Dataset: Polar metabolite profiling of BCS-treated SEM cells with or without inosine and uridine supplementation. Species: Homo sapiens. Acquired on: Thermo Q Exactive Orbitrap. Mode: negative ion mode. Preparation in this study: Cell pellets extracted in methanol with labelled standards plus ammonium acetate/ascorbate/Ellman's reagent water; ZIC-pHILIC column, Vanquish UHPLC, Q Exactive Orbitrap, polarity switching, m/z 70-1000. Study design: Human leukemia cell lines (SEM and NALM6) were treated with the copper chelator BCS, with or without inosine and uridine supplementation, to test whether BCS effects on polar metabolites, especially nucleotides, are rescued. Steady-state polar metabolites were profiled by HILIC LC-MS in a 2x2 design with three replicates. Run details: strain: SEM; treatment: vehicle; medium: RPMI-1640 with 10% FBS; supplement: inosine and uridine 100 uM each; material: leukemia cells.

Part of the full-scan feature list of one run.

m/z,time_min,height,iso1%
171.035,6.40,7.2e4,-
475.089,6.42,3.2e5,-
96.009,6.42,1.4e5,-
181.015,6.42,8.5e4,-
492.080,6.42,8.5e4,-
82.030,6.42,7.9e4,-
215.020,6.43,1.1e6,9
141.021,6.43,6.9e5,-
479.085,6.43,5.7e5,-
531.116,6.43,3.2e5,-
419.065,6.43,2.8e5,-
593.117,6.43,2.7e5,-
571.076,6.43,1.2e5,-
234.062,6.43,1.0e5,-
159.067,6.43,7.4e4,-
199.992,6.43,6.8e4,-
201.041,6.45,1.0e6,-
207.035,6.45,3.6e5,-
139.005,6.45,1.5e5,-
293.997,6.45,1.1e5,-
441.052,6.45,9.5e4,-
345.083,6.45,8.8e4,-
505.064,6.47,1.1e6,20
88.004,6.47,1.0e6,-
575.107,6.47,5.3e5,25
424.053,6.47,3.9e5,-
169.009,6.47,3.8e5,-
421.054,6.47,3.1e5,-
223.047,6.47,2.0e5,-
229.036,6.47,1.6e5,-
505.103,6.47,1.4e5,-
574.111,6.47,1.3e5,-
213.041,6.47,1.1e5,-
368.966,6.47,1.1e5,-
215.978,6.47,1.0e5,-
519.079,6.47,9.4e4,-
243.051,6.49,8.9e5,-
131.036,6.49,8.8e5,-
183.031,6.49,2.7e5,-
349.058,6.49,2.5e5,-
504.067,6.49,2.4e5,-
520.075,6.49,1.9e5,-
379.978,6.49,1.9e5,-
191.057,6.49,1.8e5,-
459.059,6.49,1.0e5,-
121.001,6.49,7.8e4,-
487.054,6.49,7.7e4,-
228.161,6.49,6.2e4,-
221.031,6.51,1.4e5,-
162.042,6.53,3.4e5,-
330.052,6.53,1.1e5,-
440.085,6.53,1.0e5,-
393.068,6.53,9.2e4,-
365.073,6.53,8.7e4,-
241.218,6.53,8.4e4,-
493.100,6.53,6.8e4,-
152.997,6.53,6.8e4,-
257.031,6.55,3.6e5,-
205.160,6.55,1.9e5,-
391.068,6.55,1.7e5,-
403.555,6.55,1.1e5,-
251.041,6.55,8.8e4,-
521.059,6.55,7.9e4,-
204.052,6.55,7.8e4,-
406.030,6.55,7.4e4,-
198.005,6.55,7.1e4,-
401.057,6.57,6.3e5,14
166.055,6.57,3.9e5,-
433.043,6.57,3.3e5,-
422.003,6.57,2.8e5,-
381.032,6.57,2.1e5,-
127.042,6.57,1.6e5,-
260.048,6.57,1.5e5,-
584.977,6.57,1.4e5,-
432.047,6.57,1.1e5,-
207.031,6.57,1.1e5,-
331.048,6.59,4.3e5,-
145.052,6.59,1.7e5,-
151.998,6.59,1.6e5,-
409.026,6.59,1.5e5,-
503.085,6.59,1.2e5,-
395.175,6.59,1.1e5,-
232.047,6.59,7.8e4,-
171.067,6.59,7.6e4,-
744.557,6.59,7.3e4,-
162.021,6.59,6.4e4,-
289.038,6.59,5.1e4,-
425.057,6.61,5.1e5,-
75.009,6.61,5.1e5,-
71.014,6.61,4.1e5,-
249.062,6.61,2.9e5,-
291.008,6.61,1.5e5,-
372.971,6.61,1.2e5,-
249.025,6.61,1.1e5,-
404.087,6.61,9.6e4,-
202.037,6.61,9.5e4,-
423.041,6.61,8.3e4,-
129.016,6.61,7.6e4,-
182.996,6.61,6.2e4,-
228.994,6.63,3.6e5,-
173.083,6.63,2.9e5,-
382.063,6.63,2.8e5,-
820.574,6.63,2.0e5,-
347.043,6.63,1.0e5,-
237.125,6.63,9.1e4,-
320.063,6.63,5.3e4,-
100.986,6.65,1.6e5,-
451.090,6.65,1.3e5,-
132.869,6.65,1.2e5,-
443.068,6.65,1.1e5,-
144.008,6.65,9.9e4,-
419.083,6.65,8.3e4,-
503.195,6.65,7.6e4,-
143.073,6.65,7.6e4,-
253.093,6.65,7.4e4,-
325.998,6.67,1.8e5,-
140.037,6.67,1.4e5,-
361.078,6.67,1.1e5,-
251.997,6.67,9.9e4,-
226.997,6.69,1.1e6,9
191.040,6.69,3.2e5,-
131.019,6.69,1.8e5,-
404.045,6.69,7.3e4,-
167.995,6.69,5.6e4,-
80.965,6.71,1.3e6,-
413.075,6.71,3.8e5,-
331.067,6.71,2.8e5,-
263.041,6.71,1.7e5,-
391.088,6.71,1.6e5,-
377.072,6.71,1.4e5,-
389.073,6.71,1.2e5,-
267.072,6.71,1.2e5,-
410.075,6.71,1.2e5,-
393.049,6.71,1.1e5,-
363.094,6.71,9.5e4,-
409.079,6.71,8.7e4,-
394.080,6.71,7.8e4,-
201.005,6.71,7.7e4,-
226.182,6.71,6.7e4,-
395.063,6.73,1.0e6,16
405.084,6.73,3.6e5,-
394.068,6.73,2.9e5,-
465.105,6.73,2.1e5,-
399.095,6.73,1.7e5,-
131.000,6.73,1.0e5,-
210.034,6.73,1.0e5,-
412.078,6.73,9.5e4,-
509.095,6.73,6.6e4,-
433.079,6.75,3.9e5,-
167.022,6.75,3.5e5,-
467.085,6.75,2.0e5,-
421.080,6.75,1.5e5,-
219.176,6.75,9.9e4,-
368.966,6.75,8.1e4,-
353.053,6.77,1.5e6,12
276.987,6.77,1.1e6,-
625.950,6.77,1.1e6,-
380.052,6.77,1.1e6,-
365.053,6.77,9.3e5,12
364.041,6.77,8.9e5,20
380.064,6.77,8.8e5,-
277.944,6.77,8.6e5,-
408.059,6.77,8.4e5,-
410.960,6.77,8.3e5,-
427.054,6.77,7.8e5,-
277.037,6.77,7.6e5,-
249.043,6.77,6.9e5,-
477.069,6.77,6.6e5,24
378.048,6.77,6.1e5,13
273.976,6.77,5.6e5,-
449.074,6.77,5.2e5,19
303.974,6.77,5.2e5,-
350.054,6.77,4.4e5,-
495.079,6.77,4.3e5,-
185.988,6.77,3.6e5,-
379.069,6.77,2.7e5,-
201.983,6.77,2.6e5,-
407.063,6.77,2.4e5,-
641.017,6.77,2.3e5,-
172.959,6.77,2.3e5,-
334.058,6.77,2.2e5,-
352.069,6.77,2.0e5,-
152.986,6.77,1.9e5,-
276.041,6.77,1.6e5,-
379.088,6.77,1.6e5,-
207.015,6.77,1.5e5,-
432.083,6.77,1.4e5,-
135.972,6.77,1.4e5,-
229.959,6.77,1.4e5,-
447.059,6.77,1.2e5,-
475.054,6.77,1.2e5,-
361.058,6.77,1.2e5,-
351.074,6.77,1.1e5,-
198.005,6.77,1.0e5,-
476.072,6.77,9.8e4,-
107.992,6.77,8.8e4,-
345.028,6.77,7.7e4,-
146.019,6.77,7.6e4,-
82.030,6.77,7.5e4,-
494.083,6.77,7.2e4,-
86.033,6.77,7.0e4,-
201.053,6.78,3.2e5,-
364.055,6.78,2.0e5,-
383.064,6.78,1.8e5,-
248.046,6.78,1.6e5,-
101.004,6.78,1.3e5,-
82.961,6.78,1.1e5,-
368.089,6.78,1.0e5,-
169.989,6.78,7.0e4,-
366.073,6.80,7.5e5,-
338.078,6.80,6.2e5,-
71.014,6.80,5.1e5,-
369.085,6.80,3.8e5,-
99.009,6.82,1.3e6,-
322.994,6.82,1.8e5,-
103.000,6.82,1.1e5,-
357.068,6.82,9.8e4,-
397.062,6.82,7.8e4,-
325.184,6.84,1.1e6,-
141.020,6.84,2.6e5,-
315.033,6.84,1.9e5,-
448.078,6.84,1.2e5,-
323.079,6.84,1.0e5,-
348.055,6.84,9.3e4,-
185.113,6.84,8.5e4,-
336.061,6.86,1.5e6,-
308.066,6.86,1.4e6,-
163.017,6.86,7.3e5,-
316.991,6.86,7.2e5,-
336.327,6.86,2.0e5,-
166.045,6.88,1.0e6,-
135.023,6.88,3.0e5,-
354.068,6.88,1.5e5,-
284.268,6.88,1.5e5,-
211.002,6.88,1.1e5,-
262.065,6.90,2.9e5,-
351.056,6.90,1.6e5,-
293.069,6.90,1.4e5,-
329.062,6.90,1.3e5,-
247.063,6.90,7.7e4,-
117.021,6.92,1.1e6,-
162.970,6.92,6.0e5,-
313.023,6.92,4.6e5,-
101.005,6.92,2.7e5,-
329.073,6.92,2.5e5,-
102.976,6.92,2.1e5,-
325.058,6.92,2.0e5,-
376.050,6.92,1.9e5,-
143.109,6.92,1.9e5,-
291.083,6.92,1.6e5,-
161.027,6.92,1.5e5,-
334.878,6.92,1.4e5,-
91.022,6.92,1.4e5,-
397.008,6.92,1.4e5,-
76.764,6.92,1.4e5,-
199.991,6.92,8.5e4,-
263.058,6.94,1.4e6,-
157.013,6.94,4.5e5,-
103.007,6.94,3.2e5,-
167.046,6.94,2.9e5,-
185.008,6.94,2.3e5,-
459.045,6.94,2.3e5,-
247.027,6.94,1.7e5,-
271.067,6.94,1.6e5,-
103.032,6.94,1.6e5,-
191.016,6.94,1.6e5,-
85.008,6.94,1.5e5,-
335.204,6.94,1.1e5,-
71.014,6.96,9.2e5,-
299.062,6.96,5.5e5,-
446.990,6.96,4.8e5,-
487.039,6.96,4.2e5,-
179.057,6.96,3.1e5,-
515.034,6.96,3.1e5,-
323.008,6.96,3.0e5,-
279.037,6.96,2.8e5,-
394.009,6.96,2.5e5,-
338.051,6.96,2.0e5,-
96.977,6.96,1.7e5,-
309.072,6.96,1.5e5,-
279.073,6.96,1.3e5,-
212.998,6.96,1.2e5,-
135.035,6.98,1.1e6,13
135.026,6.98,9.6e5,-
88.040,6.98,6.1e5,-
373.062,6.98,3.1e5,-
365.013,6.98,2.5e5,-
85.010,6.98,2.3e5,-
135.041,6.98,2.2e5,-
203.038,6.98,1.6e5,-
100.008,6.98,7.6e4,-
135.027,7.00,8.1e5,-
163.015,7.00,2.3e5,-
535.052,7.00,1.9e5,-
215.978,7.00,1.2e5,-
127.022,7.00,9.7e4,-
117.017,7.00,9.3e4,-
356.055,7.02,3.3e5,-
418.995,7.02,2.6e5,-
326.188,7.02,2.5e5,-
279.069,7.02,2.5e5,-
262.062,7.02,2.3e5,-
86.025,7.02,2.0e5,-
148.995,7.02,1.4e5,-
291.053,7.04,7.2e5,-
395.044,7.04,1.7e5,-
353.036,7.04,1.4e5,-
263.041,7.04,1.2e5,-
102.999,7.04,1.0e5,-
377.034,7.06,2.9e5,-
290.057,7.06,2.2e5,-
74.025,7.06,1.6e5,-
264.061,7.06,1.6e5,-
102.977,7.06,1.4e5,-
157.088,7.06,8.9e4,-
189.041,7.07,8.3e5,-
103.008,7.07,2.6e5,-
128.984,7.07,2.5e5,-
368.966,7.07,1.1e5,-
380.986,7.07,1.1e5,-
153.994,7.07,1.0e5,-
137.026,7.07,9.7e4,-
239.004,7.09,1.8e5,-
81.046,7.09,1.7e5,-
165.020,7.09,1.7e5,-
334.881,7.09,1.4e5,-
336.327,7.09,1.4e5,-
379.007,7.09,1.4e5,-
83.762,7.09,1.3e5,-
170.011,7.09,1.3e5,-
260.981,7.09,1.3e5,-
156.031,7.09,9.8e4,-
99.009,7.11,1.3e6,-
181.073,7.11,4.5e5,-
437.074,7.11,1.4e5,-
333.063,7.11,1.0e5,-
131.000,7.11,8.9e4,-
100.040,7.13,2.1e5,-
143.109,7.13,1.8e5,-
266.998,7.13,1.7e5,-
405.085,7.13,1.6e5,-
361.057,7.13,1.4e5,-
367.999,7.13,1.1e5,-
219.176,7.13,9.8e4,-
128.000,7.13,7.5e4,-
130.089,7.15,1.6e5,-
318.063,7.15,1.5e5,-
185.113,7.15,1.2e5,-
115.041,7.15,1.1e5,-
171.104,7.15,1.1e5,-
846.591,7.15,9.8e4,-
321.064,7.15,8.1e4,-
95.980,7.17,2.2e5,-
136.042,7.17,2.0e5,-
275.002,7.17,1.4e5,-
325.041,7.17,1.2e5,-
320.062,7.17,1.0e5,-
134.026,7.17,9.4e4,-
143.073,7.17,9.2e4,-
291.008,7.17,9.1e4,-
273.976,7.17,8.8e4,-
216.052,7.17,8.4e4,-
111.021,7.17,8.0e4,-
135.042,7.17,7.7e4,-
163.020,7.19,3.5e5,-
160.026,7.19,2.5e5,-
362.053,7.19,2.4e5,-
297.883,7.19,1.8e5,-
381.031,7.19,8.1e4,-
343.052,7.21,8.0e5,13
433.079,7.21,1.6e5,-
315.057,7.21,1.2e5,-
140.037,7.21,1.0e5,-
237.062,7.21,7.9e4,-
75.009,7.23,5.8e5,-
123.903,7.23,2.2e5,-
330.021,7.23,1.9e5,-
377.053,7.23,1.5e5,-
351.002,7.23,1.3e5,-
306.042,7.23,1.1e5,-
115.078,7.23,9.9e4,-
187.099,7.23,8.7e4,-
198.005,7.23,8.2e4,-
76.970,7.25,3.4e5,-
352.069,7.25,1.2e5,-
212.998,7.25,1.0e5,-
368.073,7.25,9.3e4,-
125.901,7.25,7.2e4,-
116.984,7.27,2.5e5,-
367.988,7.27,2.1e5,-
198.987,7.27,1.3e5,-
171.140,7.27,9.9e4,-
101.061,7.27,8.7e4,-
119.000,7.27,7.4e4,-
422.003,7.27,7.4e4,-
323.043,7.29,1.2e6,-
350.041,7.29,6.1e5,-
189.022,7.29,2.3e5,-
265.147,7.29,7.8e4,-
316.036,7.31,4.7e5,-
